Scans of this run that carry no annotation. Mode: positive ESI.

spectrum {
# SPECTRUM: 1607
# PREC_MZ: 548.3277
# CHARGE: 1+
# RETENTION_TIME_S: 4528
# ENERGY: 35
       m/z  Intensity
  513.2930        979
  409.2635       1000
  381.0391        994
  351.1648        633
  323.1490        588
  315.7201        589
  295.1390        646
  256.8982        280
  207.9474        404
  173.1900        445
}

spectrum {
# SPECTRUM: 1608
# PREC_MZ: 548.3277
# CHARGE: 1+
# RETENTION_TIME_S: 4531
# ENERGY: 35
       m/z  Intensity
  513.2918        297
  351.1655        285
  323.1523        471
  295.1394        401
  279.1260        271
  263.1131        478
  251.1131       1000
  235.0998        386
  219.0869        261
  191.0735        277
}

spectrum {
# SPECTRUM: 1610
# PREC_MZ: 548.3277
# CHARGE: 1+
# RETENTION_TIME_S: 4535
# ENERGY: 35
       m/z  Intensity
  526.2057       1000
  515.3827        143
  515.2918        299
  514.9539        119
  434.3674        151
  427.7133        181
  381.0376        326
  315.7314        276
  290.2596        125
  261.9301        117
}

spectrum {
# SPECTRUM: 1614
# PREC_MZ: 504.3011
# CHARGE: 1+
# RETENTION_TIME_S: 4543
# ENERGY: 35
       m/z  Intensity
  469.2652       1000
  409.2754        172
  397.9703        140
  397.9170        186
  381.0492        207
  381.0325        214
  351.1631        286
  339.1652        303
  251.1123        515
  218.9257        163
}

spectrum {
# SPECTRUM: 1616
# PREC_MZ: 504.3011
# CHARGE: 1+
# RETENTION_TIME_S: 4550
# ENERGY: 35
       m/z  Intensity
  470.2672        277
  469.2650        461
  351.1653        214
  339.1654        195
  295.1392        371
  279.1259        138
  263.1130        239
  251.1131       1000
  219.0868        136
  207.0867        395
}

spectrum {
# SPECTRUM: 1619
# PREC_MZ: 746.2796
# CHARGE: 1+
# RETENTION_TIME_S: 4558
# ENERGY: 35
       m/z  Intensity
  736.1360        349
  436.8956        284
  425.0144        442
  394.8393        312
  381.0459       1000
  378.1032        280
  315.7679        338
  315.7257        476
  310.9242        449
  270.7574        340
}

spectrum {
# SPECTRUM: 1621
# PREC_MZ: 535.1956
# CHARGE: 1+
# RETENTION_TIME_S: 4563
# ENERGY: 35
       m/z  Intensity
  474.8962        133
  427.8907        168
  423.0546        142
  422.9439        145
  387.1613        288
  381.0500        430
  373.1283       1000
  342.4239        153
  263.7911        165
  162.8305        178
}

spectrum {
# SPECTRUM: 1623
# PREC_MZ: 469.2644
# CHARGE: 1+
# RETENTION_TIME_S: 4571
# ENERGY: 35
       m/z  Intensity
  425.0181        779
  381.0565       1000
  336.7836        649
  328.1739        383
  328.1468        495
  260.7935        400
  252.7398        595
  236.9705        482
  207.2213        583
  192.1383        377
}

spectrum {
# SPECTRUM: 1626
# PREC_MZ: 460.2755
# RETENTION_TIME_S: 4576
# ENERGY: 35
       m/z  Intensity
  425.2375       1000
  394.6520         37
  383.1881        103
  381.0449        114
  366.2441         42
  315.7245         79
  295.1391        169
  240.2243         58
  207.0867         71
  160.9898         41
}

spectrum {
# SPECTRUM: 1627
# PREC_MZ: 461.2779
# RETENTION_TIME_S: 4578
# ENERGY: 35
       m/z  Intensity
  427.2382        100
  426.2415        468
  425.2393       1000
  383.1924        174
  353.1996         86
  351.1659         85
  295.1396        387
  263.1133        120
  251.1133        260
  207.0869        666
}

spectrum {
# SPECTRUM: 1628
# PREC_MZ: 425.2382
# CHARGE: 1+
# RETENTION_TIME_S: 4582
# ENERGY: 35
       m/z  Intensity
  360.1016        792
  327.0324        700
  315.7206        994
  286.3217        866
  283.6917        848
  262.2190        703
  246.2880        633
  239.2195        736
  145.0395       1000
  124.9143        663
}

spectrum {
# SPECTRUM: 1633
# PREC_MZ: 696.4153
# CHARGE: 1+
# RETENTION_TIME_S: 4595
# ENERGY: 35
       m/z  Intensity
  614.0719        273
  598.4923        531
  597.4900       1000
  552.2662        253
  526.1614        372
  509.5358        235
  494.4655        236
  494.3643        279
  381.0314        598
  190.9482        266
}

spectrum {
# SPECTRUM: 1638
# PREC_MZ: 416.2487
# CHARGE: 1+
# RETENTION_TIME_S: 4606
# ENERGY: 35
       m/z  Intensity
  389.8642        307
  381.1123        338
  381.0382       1000
  360.9723        415
  352.2650        310
  253.9157        307
  252.9635        297
  155.9414        283
  153.9882        336
  151.1502        385
}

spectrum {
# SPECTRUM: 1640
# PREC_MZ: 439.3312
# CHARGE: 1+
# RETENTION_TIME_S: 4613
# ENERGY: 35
       m/z  Intensity
  407.1105        299
  405.0506        245
  405.0119        246
  381.0446        543
  299.8165        219
  236.1092        204
  222.2559        207
  220.1703       1000
  130.8520        205
  117.8892        175
}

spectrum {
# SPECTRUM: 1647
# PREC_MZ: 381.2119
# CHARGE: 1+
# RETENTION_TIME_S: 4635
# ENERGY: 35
       m/z  Intensity
  372.9490        186
  363.2860        172
  363.2326       1000
  315.7180        432
  302.2247        171
  279.7168        213
  177.0976        212
  172.8609        174
  135.0011        210
  104.9035        210
}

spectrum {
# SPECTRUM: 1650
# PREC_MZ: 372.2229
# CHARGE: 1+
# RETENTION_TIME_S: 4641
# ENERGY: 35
       m/z  Intensity
  324.3447         59
  283.2628       1000
  282.0796         62
  260.9731        109
  243.1695         75
  243.1468         87
  237.0507         82
  167.1396         66
  127.8515         58
  109.0752         65
}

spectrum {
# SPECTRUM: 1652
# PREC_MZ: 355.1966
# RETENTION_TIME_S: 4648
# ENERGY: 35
       m/z  Intensity
  337.2189       1000
  326.3432        415
  326.2995        198
  287.3452        233
  250.0735        201
  215.2506        196
  210.9991        332
  158.0672        217
  158.0610        240
  158.0484        198
}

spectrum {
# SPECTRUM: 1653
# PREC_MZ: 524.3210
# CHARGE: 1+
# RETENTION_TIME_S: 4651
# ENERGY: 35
       m/z  Intensity
  517.1938        517
  480.4859        826
  460.4152        508
  425.0071        907
  423.3896        432
  381.0377       1000
  368.6638        493
  368.3687        495
  356.8398        649
  331.3224        503
}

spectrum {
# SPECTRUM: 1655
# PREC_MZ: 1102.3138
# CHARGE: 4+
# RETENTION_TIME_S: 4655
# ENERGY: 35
       m/z  Intensity
 1690.1477        346
 1643.5571        363
 1642.8878        436
 1381.2079        920
  850.0029        522
  789.2772        594
  509.8843        386
  381.0353       1000
  315.7190        436
  299.5212        387
}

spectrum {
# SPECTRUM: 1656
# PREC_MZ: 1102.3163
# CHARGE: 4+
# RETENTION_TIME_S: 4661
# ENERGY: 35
       m/z  Intensity
 1988.2994        807
 1841.5588       1000
 1578.4609        636
 1133.3754        574
  861.0413        475
  789.2659        501
  702.2178        360
  552.5143        338
  381.0374        828
  315.7182        542
}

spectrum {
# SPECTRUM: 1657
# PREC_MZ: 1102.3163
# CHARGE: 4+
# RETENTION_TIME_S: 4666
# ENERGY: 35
       m/z  Intensity
 1841.6501        555
 1803.2297        399
 1729.4729        298
 1381.2200       1000
 1104.0381        270
  789.2714        420
  695.9098        237
  687.1861        255
  622.8934        401
  480.4776        292
}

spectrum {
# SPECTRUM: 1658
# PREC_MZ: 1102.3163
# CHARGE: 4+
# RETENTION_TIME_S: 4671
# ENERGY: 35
       m/z  Intensity
 1841.5809        871
 1679.3018        455
 1491.4769        487
 1381.1476       1000
 1329.0510        405
 1257.0386        396
  849.9879        864
  789.2634        411
  650.0805        316
  491.0342        327
}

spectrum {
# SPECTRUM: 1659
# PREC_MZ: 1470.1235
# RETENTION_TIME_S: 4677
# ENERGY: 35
       m/z  Intensity
  902.4194        644
  797.1849       1000
  735.9365        667
  626.4799        550
  613.4521        577
  603.8469        658
  435.3329        586
  426.1468        542
  392.8640        547
  392.7554        600
}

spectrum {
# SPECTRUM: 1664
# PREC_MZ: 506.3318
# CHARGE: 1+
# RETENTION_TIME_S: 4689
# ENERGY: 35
       m/z  Intensity
  490.5868        826
  447.6718        702
  388.3345        639
  378.4452        958
  263.2494        667
  248.8993        780
  223.8582        909
  223.8385       1000
  141.1111        826
  136.0204        778
}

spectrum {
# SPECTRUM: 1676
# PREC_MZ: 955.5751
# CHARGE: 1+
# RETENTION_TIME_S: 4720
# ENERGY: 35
       m/z  Intensity
  850.0178       1000
  789.3027        771
  788.7703        250
  701.3951        323
  652.3182        335
  646.6407        243
  581.2453        253
  394.6590        605
  381.0810        263
  381.0503        487
}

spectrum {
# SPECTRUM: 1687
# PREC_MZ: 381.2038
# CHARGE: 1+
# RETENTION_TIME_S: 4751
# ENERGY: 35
       m/z  Intensity
  363.2325       1000
  306.9615        127
  297.1456        317
  283.0832        130
  245.1503        365
  231.1699        259
  189.2284        241
  187.1029        141
  138.9671        139
   91.8750        192
}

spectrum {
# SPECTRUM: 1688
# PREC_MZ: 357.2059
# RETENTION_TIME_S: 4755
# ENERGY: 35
       m/z  Intensity
  352.3463        282
  342.3121        355
  342.1712        362
  339.2336       1000
  202.8101        272
  191.9659        278
  158.9689        347
  140.0557        351
  140.0334        268
}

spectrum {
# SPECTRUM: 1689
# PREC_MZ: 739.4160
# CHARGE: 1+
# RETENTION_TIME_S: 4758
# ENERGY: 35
       m/z  Intensity
  728.0975        362
  693.3340       1000
  597.4918        748
  513.1329        321
  508.1176        321
  381.0478        842
  315.7280        633
  237.2952        353
  225.9934        317
  200.0647        321
}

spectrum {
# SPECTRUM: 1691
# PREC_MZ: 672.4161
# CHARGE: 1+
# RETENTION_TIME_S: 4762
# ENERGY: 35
       m/z  Intensity
  655.9512        273
  588.1988        408
  530.5281        402
  502.3007       1000
  468.4156        455
  420.3499        337
  409.3404        268
  325.8162        361
  315.7377        497
  288.9868        267
}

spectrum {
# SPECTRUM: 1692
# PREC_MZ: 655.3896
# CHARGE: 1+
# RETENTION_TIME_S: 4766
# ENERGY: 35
       m/z  Intensity
  583.3005        680
  552.9561        477
  536.2256       1000
  524.7671        505
  524.6086        532
  391.8652        695
  388.3237        535
  388.2917        496
  315.7249        971
  261.7536        545
}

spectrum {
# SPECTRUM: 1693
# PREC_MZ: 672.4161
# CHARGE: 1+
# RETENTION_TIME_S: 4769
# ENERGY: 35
       m/z  Intensity
  648.9861        522
  637.3897        636
  581.7433        362
  571.5122        397
  493.3393        892
  475.3275       1000
  447.6564        451
  405.0701        401
  401.4430        548
  345.8817        393
}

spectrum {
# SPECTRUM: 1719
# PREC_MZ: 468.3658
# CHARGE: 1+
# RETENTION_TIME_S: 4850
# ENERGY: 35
       m/z  Intensity
  462.3211        619
  455.1724        631
  455.0524        558
  441.9538        519
  402.2373       1000
  333.8476        788
  223.1806        576
  195.9796        594
  174.0966        515
  163.8732        743
}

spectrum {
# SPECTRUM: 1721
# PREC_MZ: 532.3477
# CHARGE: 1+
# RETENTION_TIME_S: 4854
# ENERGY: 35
       m/z  Intensity
  497.3139        562
  480.4806        457
  461.7344        240
  450.2196        421
  447.8668        269
  417.7982        254
  409.2722        312
  353.2692       1000
  174.2046        287
  165.9224        372
}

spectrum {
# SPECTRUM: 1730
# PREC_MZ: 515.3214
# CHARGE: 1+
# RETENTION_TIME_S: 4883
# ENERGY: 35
       m/z  Intensity
  502.2698        914
  501.8172        428
  480.4578       1000
  472.3077        513
  441.9923        748
  334.8633        399
  280.9466        575
  271.1693        340
  189.8647        421
  142.8767        392
}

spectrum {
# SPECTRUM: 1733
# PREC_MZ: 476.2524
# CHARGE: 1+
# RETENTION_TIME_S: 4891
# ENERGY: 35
       m/z  Intensity
  369.1759        902
  351.3353        163
  351.1659       1000
  342.3739        164
  334.8627        789
  270.7711        235
  251.1469        274
  244.2046        155
  160.0675        145
  139.8430        153
}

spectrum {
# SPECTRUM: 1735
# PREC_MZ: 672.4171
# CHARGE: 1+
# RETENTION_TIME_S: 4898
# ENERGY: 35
       m/z  Intensity
  650.0656        460
  620.0433        371
  594.4952        394
  581.6257       1000
  569.7831        373
  394.8377        374
  394.7474        455
  334.8765        466
  318.6698        407
  279.2714        367
}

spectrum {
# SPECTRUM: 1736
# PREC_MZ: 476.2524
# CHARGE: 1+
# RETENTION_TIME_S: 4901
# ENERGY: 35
       m/z  Intensity
  403.1394        627
  403.0634        853
  402.9263        796
  394.7657        648
  296.8422        951
  296.8224        745
  254.9889        835
  230.7552       1000
  172.1475        849
}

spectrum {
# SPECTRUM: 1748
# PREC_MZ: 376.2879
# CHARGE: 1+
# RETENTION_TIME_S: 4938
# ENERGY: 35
       m/z  Intensity
  372.7338        171
  371.8432        128
  371.7595        120
  325.8851        158
  297.2922        138
  297.2028        132
  230.2202        201
  226.2164       1000
  177.8536        150
  126.0682        126
}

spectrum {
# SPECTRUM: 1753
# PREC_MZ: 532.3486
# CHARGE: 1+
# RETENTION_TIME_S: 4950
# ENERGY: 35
       m/z  Intensity
  526.2439        244
  442.1332        237
  403.4438        232
  353.2685       1000
  277.9402        260
  251.1385        445
  229.2472        283
  225.1964        411
  183.7868        275
  179.8740        221
}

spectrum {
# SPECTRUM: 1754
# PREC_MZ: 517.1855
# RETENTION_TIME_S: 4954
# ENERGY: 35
       m/z  Intensity
  502.2756        995
  455.5410        387
  441.7511        441
  433.1909        379
  423.1722        561
  421.0057        460
  381.0387       1000
  281.2236        483
  156.0962        384
  156.0903        386
}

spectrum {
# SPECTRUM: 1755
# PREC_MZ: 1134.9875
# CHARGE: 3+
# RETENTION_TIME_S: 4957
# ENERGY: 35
       m/z  Intensity
 1988.5326        344
 1988.0100        611
 1841.6461       1000
 1840.8453        312
 1814.0667        398
 1105.0106        658
  502.2965        376
  460.4346        461
  381.0596        336
  356.4601        456
}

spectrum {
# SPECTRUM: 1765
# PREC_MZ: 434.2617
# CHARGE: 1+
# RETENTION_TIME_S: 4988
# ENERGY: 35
       m/z  Intensity
  416.2529        112
  351.1013         38
  270.2148        323
  269.2115        190
  252.2043       1000
  251.2009        575
  234.1936        129
  233.1905         78
  216.1830         77
  215.1793         40
}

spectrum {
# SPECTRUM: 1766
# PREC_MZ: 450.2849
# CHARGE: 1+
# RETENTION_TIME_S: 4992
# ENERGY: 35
       m/z  Intensity
  439.3337        478
  386.1638        369
  381.0443       1000
  361.2411        394
  269.7545        483
  227.2878        469
  125.9268        414
  112.9644        549
  112.9604        388
  111.9964        416
}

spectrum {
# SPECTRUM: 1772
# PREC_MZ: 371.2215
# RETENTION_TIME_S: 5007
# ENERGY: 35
       m/z  Intensity
  367.0892        507
  363.0423        508
  356.9380        339
  336.1811        388
  334.8609       1000
  238.9665        322
  224.0258        385
  153.0121        444
   93.0667        600
   91.9525        439
}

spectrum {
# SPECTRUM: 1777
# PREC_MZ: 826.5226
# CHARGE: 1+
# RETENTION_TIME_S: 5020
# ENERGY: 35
       m/z  Intensity
  789.3328       1000
  666.5530        424
  552.6628        240
  543.4496        302
  502.3142        693
  441.8251        242
  425.3160        353
  425.0373        295
  350.2708        243
  279.2853        314
}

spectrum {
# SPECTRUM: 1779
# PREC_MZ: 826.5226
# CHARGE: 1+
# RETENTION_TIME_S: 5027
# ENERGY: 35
       m/z  Intensity
  785.9443        211
  747.4744        211
  739.7506        237
  690.6470       1000
  682.6283        257
  613.7407        247
  552.5363        417
  445.0428        239
  315.7285        404
  235.0884        219
}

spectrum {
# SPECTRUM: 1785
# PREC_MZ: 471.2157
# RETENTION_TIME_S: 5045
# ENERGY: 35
       m/z  Intensity
  450.2747        221
  430.2198        271
  429.2864        121
  394.6687        186
  373.2153        369
  307.1583       1000
  201.1769        120
  167.0231        161
  129.9115        159
  129.9092        122
}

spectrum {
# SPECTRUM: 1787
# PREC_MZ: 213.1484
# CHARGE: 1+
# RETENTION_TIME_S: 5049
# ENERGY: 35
       m/z  Intensity
  181.1222       1000
}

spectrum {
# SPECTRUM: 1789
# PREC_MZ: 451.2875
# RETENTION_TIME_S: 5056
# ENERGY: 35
       m/z  Intensity
  442.0756        271
  442.0345       1000
  434.2646        340
  361.7189        307
  341.2765        304
  315.7383        760
  305.2080        262
  239.7589        264
  234.0919        399
  127.0731        273
}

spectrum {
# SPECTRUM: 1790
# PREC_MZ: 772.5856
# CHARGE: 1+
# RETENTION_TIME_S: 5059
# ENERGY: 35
       m/z  Intensity
  736.3300        456
  710.9720        595
  599.1170        549
  559.5397        458
  545.3964        505
  502.2973       1000
  480.2320        552
  460.4477        819
  442.0282        994
  224.2366        506
}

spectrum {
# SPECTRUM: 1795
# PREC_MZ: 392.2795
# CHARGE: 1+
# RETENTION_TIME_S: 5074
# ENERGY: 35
       m/z  Intensity
  315.7659        247
  309.7752        292
  280.1622        759
  279.1582        631
  265.0742        417
  227.2520        323
  184.2166        403
  181.0213        240
  149.0236       1000
  146.8671        250
}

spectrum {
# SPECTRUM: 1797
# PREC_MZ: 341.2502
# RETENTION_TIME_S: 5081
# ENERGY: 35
       m/z  Intensity
  323.2404       1000
  293.1141        196
  258.9887        245
  235.1114        216
  169.0593        219
  169.0478        213
  169.0393        216
   94.8746        301
   82.0989        204
   82.0966        180
}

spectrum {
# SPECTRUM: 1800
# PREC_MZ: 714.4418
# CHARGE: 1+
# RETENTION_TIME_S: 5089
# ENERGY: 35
       m/z  Intensity
  581.7188        237
  552.0421        324
  442.0308       1000
  441.9856        295
  440.2290        265
  435.8004        262
  369.4111        366
  369.2989        234
  322.3809        267
  255.7611        369
}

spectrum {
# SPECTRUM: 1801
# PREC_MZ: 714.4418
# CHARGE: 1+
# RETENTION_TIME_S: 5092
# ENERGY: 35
       m/z  Intensity
  552.5015        809
  517.3518       1000
  502.3210        581
  480.4448        754
  442.0454        621
  442.0056        465
  381.0446        579
  380.0054        490
  334.8573        594
  234.1383        522
}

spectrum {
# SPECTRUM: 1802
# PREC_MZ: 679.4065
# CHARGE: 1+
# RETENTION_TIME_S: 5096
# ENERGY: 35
       m/z  Intensity
  517.3531        623
  502.2924        597
  500.6104        275
  472.9788        222
  467.7095        234
  442.0190       1000
  394.6616        542
  326.1382        325
  293.9073        228
  221.8660        218
}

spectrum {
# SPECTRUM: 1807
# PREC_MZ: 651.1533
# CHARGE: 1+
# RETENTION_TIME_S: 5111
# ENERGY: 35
       m/z  Intensity
  565.1600         95
  552.1663         29
  519.8452         27
  519.1146       1000
  502.2889         61
  475.1226         55
  442.0061         46
  433.1125         60
  273.0511         35
  271.0605        811
}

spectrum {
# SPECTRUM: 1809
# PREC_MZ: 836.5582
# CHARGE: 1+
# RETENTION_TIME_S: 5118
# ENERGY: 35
       m/z  Intensity
  576.5010        198
  575.5032       1000
  565.2812        186
  541.2859        805
  539.2953        205
  451.1344        184
  442.0184        471
  381.0537        416
  315.7297        325
  269.8744        123
}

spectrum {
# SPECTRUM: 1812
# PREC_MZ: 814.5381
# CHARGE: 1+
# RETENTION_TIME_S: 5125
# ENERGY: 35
       m/z  Intensity
  551.5062       1000
  541.2841        743
  506.4406        221
  502.2771        458
  449.7683        221
  442.0068        593
  404.3395        234
  381.0405        696
  315.7205        452
  283.9644        238
}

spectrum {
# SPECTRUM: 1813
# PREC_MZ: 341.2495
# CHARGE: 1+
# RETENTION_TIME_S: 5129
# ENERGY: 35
       m/z  Intensity
  323.2403       1000
  299.2039         41
  285.1849         53
  259.1698         34
  257.1538         56
  247.2420        190
  245.1567         40
  243.1379        124
  231.1414         72
  135.1171         40
}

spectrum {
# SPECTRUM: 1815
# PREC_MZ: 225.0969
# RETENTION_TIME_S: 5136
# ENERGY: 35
       m/z  Intensity
  207.1382        360
  183.9619       1000
  183.1168        620
  182.9609        281
  169.1013        346
  147.9330        256
  134.9754        211
   99.9171        312
   80.0926        298
   74.0666        228
}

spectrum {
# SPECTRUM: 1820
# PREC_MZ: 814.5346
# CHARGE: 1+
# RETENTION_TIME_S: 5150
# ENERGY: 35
       m/z  Intensity
  789.4300        359
  789.3137        882
  551.7476        436
  502.2869        517
  430.4568        392
  381.0524       1000
  321.8259        346
  309.0570        346
  240.2301        556
  237.1566        367
}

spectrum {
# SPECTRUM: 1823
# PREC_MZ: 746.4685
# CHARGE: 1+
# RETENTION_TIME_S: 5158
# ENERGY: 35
       m/z  Intensity
  691.0575        435
  649.9188        450
  521.7270        466
  401.2609        503
  385.0127        417
  381.0528       1000
  315.7287        640
  286.7575        441
  285.8395        420
  224.1554        402
}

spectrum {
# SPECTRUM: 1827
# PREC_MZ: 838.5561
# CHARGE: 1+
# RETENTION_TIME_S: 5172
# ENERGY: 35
       m/z  Intensity
  789.3079        239
  649.4540        160
  577.5152        199
  575.5043        972
  566.4355        173
  565.2843        215
  541.2858       1000
  502.2917        353
  442.0176        360
  381.0458        299
}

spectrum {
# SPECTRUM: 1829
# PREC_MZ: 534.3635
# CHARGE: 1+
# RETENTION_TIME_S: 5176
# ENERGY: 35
       m/z  Intensity
  526.3781        275
  442.0118       1000
  381.0812        358
  381.0423        560
  355.2831        568
  315.8728        326
  298.3139        318
  289.0580        391
  180.0602        283
  147.9449        443
}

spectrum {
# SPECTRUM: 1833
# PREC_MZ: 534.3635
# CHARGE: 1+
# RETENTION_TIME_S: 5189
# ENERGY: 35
       m/z  Intensity
  526.2755        621
  525.6735        486
  480.3384        525
  480.2926        417
  466.4942        539
  466.4390        462
  381.0590       1000
  360.1636        588
  360.0364        482
  194.8470        416
}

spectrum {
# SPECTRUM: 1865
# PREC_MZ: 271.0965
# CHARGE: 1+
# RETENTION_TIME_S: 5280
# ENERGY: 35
       m/z  Intensity
  203.0339       1000
}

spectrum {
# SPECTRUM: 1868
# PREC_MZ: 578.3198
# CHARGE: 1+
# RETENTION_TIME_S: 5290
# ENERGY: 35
       m/z  Intensity
  537.8242        388
  537.3292        308
  521.6462        351
  502.2904        699
  471.2444       1000
  381.0579        552
  381.0416        505
  334.8650        545
  323.0323        433
  223.2796        390
}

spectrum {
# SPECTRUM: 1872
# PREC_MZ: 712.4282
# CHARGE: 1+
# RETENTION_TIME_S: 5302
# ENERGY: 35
       m/z  Intensity
  690.0636        111
  673.2253         95
  600.5082        241
  599.5052       1000
  570.4635        235
  515.3389        197
  502.2749        234
  442.0046        188
  381.0424        304
  359.9319        111
}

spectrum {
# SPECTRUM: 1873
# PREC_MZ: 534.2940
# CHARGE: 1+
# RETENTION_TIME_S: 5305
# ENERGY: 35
       m/z  Intensity
  427.2184       1000
  425.2389        208
  381.0400         75
  369.1599         71
  325.1334         85
  309.1190        143
  297.1192         90
  281.1060        107
  237.0794        157
  209.0662        151
}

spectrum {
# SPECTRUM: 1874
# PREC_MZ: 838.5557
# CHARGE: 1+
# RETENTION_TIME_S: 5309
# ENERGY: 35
       m/z  Intensity
  789.2913        179
  690.6816        126
  581.6201        241
  575.5039       1000
  565.2831        306
  541.2855        705
  526.1823        308
  467.2457        125
  381.0572        161
  337.2756        161
}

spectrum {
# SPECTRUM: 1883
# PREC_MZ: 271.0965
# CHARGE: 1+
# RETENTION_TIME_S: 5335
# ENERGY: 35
       m/z  Intensity
  203.0339       1000
}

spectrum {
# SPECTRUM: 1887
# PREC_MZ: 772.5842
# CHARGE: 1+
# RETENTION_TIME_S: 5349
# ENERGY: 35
       m/z  Intensity
  762.5020        337
  762.3483        328
  516.2551        321
  502.3028        587
  442.0267       1000
  438.3681        377
  437.1507        315
  307.2531        370
  278.1178        308
  261.8862        320
}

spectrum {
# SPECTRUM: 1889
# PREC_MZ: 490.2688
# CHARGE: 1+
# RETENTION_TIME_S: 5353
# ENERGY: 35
       m/z  Intensity
  455.2310         64
  442.0091         41
  413.1840         39
  383.1920       1000
  381.2126        118
  381.0441         39
  369.1579         33
  341.1443         41
  325.1326         32
  253.0924         29
}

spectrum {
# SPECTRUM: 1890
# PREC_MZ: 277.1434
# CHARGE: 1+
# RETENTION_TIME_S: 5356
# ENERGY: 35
       m/z  Intensity
  235.1688       1000
  235.0748        229
  195.1020        665
  187.0647        285
  124.8447        230
  119.1396        200
  106.8642        266
  103.9834        210
   83.0492        410
   70.9605        205
}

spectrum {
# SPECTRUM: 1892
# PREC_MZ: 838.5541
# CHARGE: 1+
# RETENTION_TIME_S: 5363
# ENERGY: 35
       m/z  Intensity
  832.9065        102
  649.9522         86
  617.5830         94
  577.5206        178
  575.5048       1000
  565.2872        238
  541.2849        651
  502.3002        144
  485.1465        130
  475.8782        101
}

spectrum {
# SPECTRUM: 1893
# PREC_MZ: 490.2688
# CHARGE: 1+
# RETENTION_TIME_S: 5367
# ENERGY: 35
       m/z  Intensity
  442.0206        251
  425.0161        195
  422.4024        125
  384.1943       1000
  383.1925        303
  383.1396        107
  381.0479        328
  306.9644        146
  296.1174        144
  144.0341        117
}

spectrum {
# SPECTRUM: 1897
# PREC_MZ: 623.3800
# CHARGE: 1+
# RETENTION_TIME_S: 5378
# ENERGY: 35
       m/z  Intensity
  581.8571        245
  570.4901        250
  502.3114        883
  452.4863        351
  442.0326        696
  381.1082        344
  381.0652       1000
  306.0743        301
  196.1607        346
  189.2425        255
}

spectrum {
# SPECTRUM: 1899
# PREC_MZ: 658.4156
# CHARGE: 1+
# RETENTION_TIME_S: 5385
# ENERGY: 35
       m/z  Intensity
  602.8665        238
  602.3570        230
  552.7764        417
  526.3895        231
  492.8511        257
  442.0236       1000
  381.0548        973
  287.7667        219
  287.0196        338
  212.7489        212
}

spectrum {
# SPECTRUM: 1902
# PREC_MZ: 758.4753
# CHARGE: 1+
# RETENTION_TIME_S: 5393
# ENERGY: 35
       m/z  Intensity
  675.3890        431
  502.2991       1000
  442.0229        825
  387.8416        372
  381.0491        447
  309.3381        421
  305.1139        462
  272.8647        416
  217.2423        435
  208.1031        374
}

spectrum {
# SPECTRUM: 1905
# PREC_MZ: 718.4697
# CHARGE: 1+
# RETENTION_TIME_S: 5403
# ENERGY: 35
       m/z  Intensity
  650.0435        563
  613.9347        717
  581.5749        982
  552.4966        731
  521.6653        415
  502.3001        798
  442.0146        958
  419.2461        382
  395.8489        356
  381.0509       1000
}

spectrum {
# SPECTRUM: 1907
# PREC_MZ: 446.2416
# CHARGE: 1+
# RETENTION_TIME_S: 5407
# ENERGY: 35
       m/z  Intensity
  443.4569        421
  425.0273        371
  381.0580        994
  356.4143        299
  339.1650       1000
  337.8279        323
  214.7629        265
  174.8950        262
  169.1090        284
  121.9874        277
}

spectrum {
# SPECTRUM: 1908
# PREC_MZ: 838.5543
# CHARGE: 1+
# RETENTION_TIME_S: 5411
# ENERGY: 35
       m/z  Intensity
  789.3043        106
  748.1796         64
  575.5039       1000
  565.2855        206
  541.2851        649
  540.2950        119
  502.2945        146
  456.7237         77
  381.0515        225
  315.7323        114
}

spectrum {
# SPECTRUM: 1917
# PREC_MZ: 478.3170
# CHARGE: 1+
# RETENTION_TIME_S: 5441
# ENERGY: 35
       m/z  Intensity
  472.3575        432
  472.1094        427
  460.4337        410
  444.8156        421
  427.7921        460
  419.2574       1000
  391.3340        510
  295.7852        517
  221.0500        467
  144.0689        417
}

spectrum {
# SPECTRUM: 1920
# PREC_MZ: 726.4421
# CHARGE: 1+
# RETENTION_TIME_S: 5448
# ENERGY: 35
       m/z  Intensity
  587.7369        160
  529.3521       1000
  525.9658        126
  513.5260        127
  442.4656        124
  442.0130        452
  425.0209        140
  397.4210        134
  381.0478        378
  261.8742        132
}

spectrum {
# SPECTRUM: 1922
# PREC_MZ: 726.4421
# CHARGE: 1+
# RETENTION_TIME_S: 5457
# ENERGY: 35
       m/z  Intensity
  571.6924        244
  502.2858        674
  464.7227        250
  446.1196        289
  442.0146        548
  441.4341        294
  381.0502       1000
  286.8513        251
  234.9179        270
  216.1569        247
}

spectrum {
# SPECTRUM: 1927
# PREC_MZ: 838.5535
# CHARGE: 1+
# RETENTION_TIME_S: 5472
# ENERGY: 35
       m/z  Intensity
  576.5072        164
  575.5037       1000
  565.2850        232
  541.2857        697
  540.2910        125
  442.0146         60
  337.2740        115
  315.7276        166
  304.8685         60
  263.1073         80
}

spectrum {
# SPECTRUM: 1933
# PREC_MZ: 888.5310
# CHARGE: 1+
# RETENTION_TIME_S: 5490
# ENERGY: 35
       m/z  Intensity
  673.4282        491
  643.7940        268
  553.7222        255
  553.3810        223
  529.3900        538
  526.2161        415
  502.3914        251
  502.2900        501
  500.2206        255
  442.0132       1000
}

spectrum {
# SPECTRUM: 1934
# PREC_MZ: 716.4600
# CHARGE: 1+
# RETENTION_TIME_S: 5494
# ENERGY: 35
       m/z  Intensity
  708.7817        390
  691.2005        370
  630.9017        241
  575.4974        450
  502.3002        551
  492.2129        234
  449.7458        269
  447.3610        335
  442.0263       1000
  250.7446        259
}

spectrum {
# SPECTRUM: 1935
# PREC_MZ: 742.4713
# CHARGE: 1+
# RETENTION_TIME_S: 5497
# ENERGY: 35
       m/z  Intensity
  526.2371        520
  513.0841        380
  502.2887        498
  466.4125        339
  442.0177       1000
  409.2708        456
  381.0585        423
  334.7913        356
  315.7416        477
  219.8025        400
}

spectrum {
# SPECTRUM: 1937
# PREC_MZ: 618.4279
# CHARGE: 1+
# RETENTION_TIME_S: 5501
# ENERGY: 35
       m/z  Intensity
  615.2406        319
  600.4045        591
  517.4780        365
  502.2824        778
  444.2670        297
  442.0132       1000
  383.0348        322
  332.2031        382
  332.0550        253
  189.0988        327
}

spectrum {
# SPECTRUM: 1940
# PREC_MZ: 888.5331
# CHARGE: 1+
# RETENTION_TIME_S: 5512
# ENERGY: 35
       m/z  Intensity
  844.9939        120
  844.3989        117
  691.4476        222
  673.4330       1000
  529.3888        736
  444.9888        108
  442.0063        233
  394.6516        182
  371.9767        108
  230.2137        166
}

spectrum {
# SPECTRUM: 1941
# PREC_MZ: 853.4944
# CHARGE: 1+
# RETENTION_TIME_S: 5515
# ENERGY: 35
       m/z  Intensity
  848.9677       1000
  738.3127        698
  736.3239        608
  695.8256        599
  691.4308        811
  686.4212        614
  685.5302        646
  422.0728        871
  373.2885        667
  323.3451        710
}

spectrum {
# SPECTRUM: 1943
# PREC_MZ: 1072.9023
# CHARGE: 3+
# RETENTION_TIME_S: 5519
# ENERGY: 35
       m/z  Intensity
 1995.6862        394
 1988.2357        456
 1841.6835        829
 1682.2365        372
 1227.7504        550
  850.0112        576
  789.3074        843
  502.2865        575
  442.0160        449
  356.4653       1000
}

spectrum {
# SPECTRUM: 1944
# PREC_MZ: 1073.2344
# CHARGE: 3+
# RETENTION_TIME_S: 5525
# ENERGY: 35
       m/z  Intensity
 1798.0663        405
 1653.1324        510
 1540.6405        805
 1348.9618        569
 1225.1838        527
 1105.0483       1000
  543.3546        517
  526.2325        476
  502.2824        915
  356.4602        657
}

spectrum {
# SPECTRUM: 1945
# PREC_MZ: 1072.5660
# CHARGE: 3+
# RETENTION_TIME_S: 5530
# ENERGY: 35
       m/z  Intensity
 1988.5886        301
 1940.5573        300
 1841.5243        470
 1730.0786        314
 1212.4878        398
  789.2787        863
  547.6620        304
  441.9975        481
  376.7290        302
  356.4578       1000
}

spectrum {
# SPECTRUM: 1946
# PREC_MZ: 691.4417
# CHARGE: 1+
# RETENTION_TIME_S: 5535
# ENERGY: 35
       m/z  Intensity
  683.3857        302
  673.4310        738
  657.6586        234
  573.8788        241
  508.5902        236
  502.2816        779
  492.2680       1000
  467.6932        278
  373.2448        266
  325.1631        262
}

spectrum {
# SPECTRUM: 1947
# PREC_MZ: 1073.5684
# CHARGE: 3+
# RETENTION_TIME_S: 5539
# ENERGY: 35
       m/z  Intensity
 1988.4928        999
 1841.6613       1000
 1227.8134        703
 1040.2095        464
  789.3006        750
  552.5560        501
  526.2405        796
  502.2892        549
  356.4882        457
  356.4643        733
}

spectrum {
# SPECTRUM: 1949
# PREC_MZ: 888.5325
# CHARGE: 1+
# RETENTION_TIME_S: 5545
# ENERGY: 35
       m/z  Intensity
  881.9425        426
  847.2914        400
  828.9681        401
  789.3298        862
  765.1685        398
  614.2156        372
  524.1125        417
  502.3013        792
  442.0260       1000
  409.1761        366
}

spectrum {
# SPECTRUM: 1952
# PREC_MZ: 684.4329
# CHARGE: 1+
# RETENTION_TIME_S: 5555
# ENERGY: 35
       m/z  Intensity
  664.8558        407
  613.4858        232
  502.2775        840
  487.3411       1000
  463.1773        328
  438.4669        231
  425.0056        324
  424.8189        213
  277.9226        214
  231.9859        281
}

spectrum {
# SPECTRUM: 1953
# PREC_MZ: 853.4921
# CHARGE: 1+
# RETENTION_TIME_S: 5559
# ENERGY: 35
       m/z  Intensity
  789.3169        397
  700.4562        219
  690.6581       1000
  589.3234        198
  581.3506        176
  517.2320        210
  494.2643        178
  463.1994        178
  442.0268        370
  252.8065        209
}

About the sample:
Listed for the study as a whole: Petroselinum crispum, blank sample
MS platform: LTQ-FT (Thermo Fisher Scientific)
This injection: tissue: shoot; organism: Petroselinum crispum; treatment: greenhouse grown, 34S labeled
Data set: LC-MS analysis of parsley
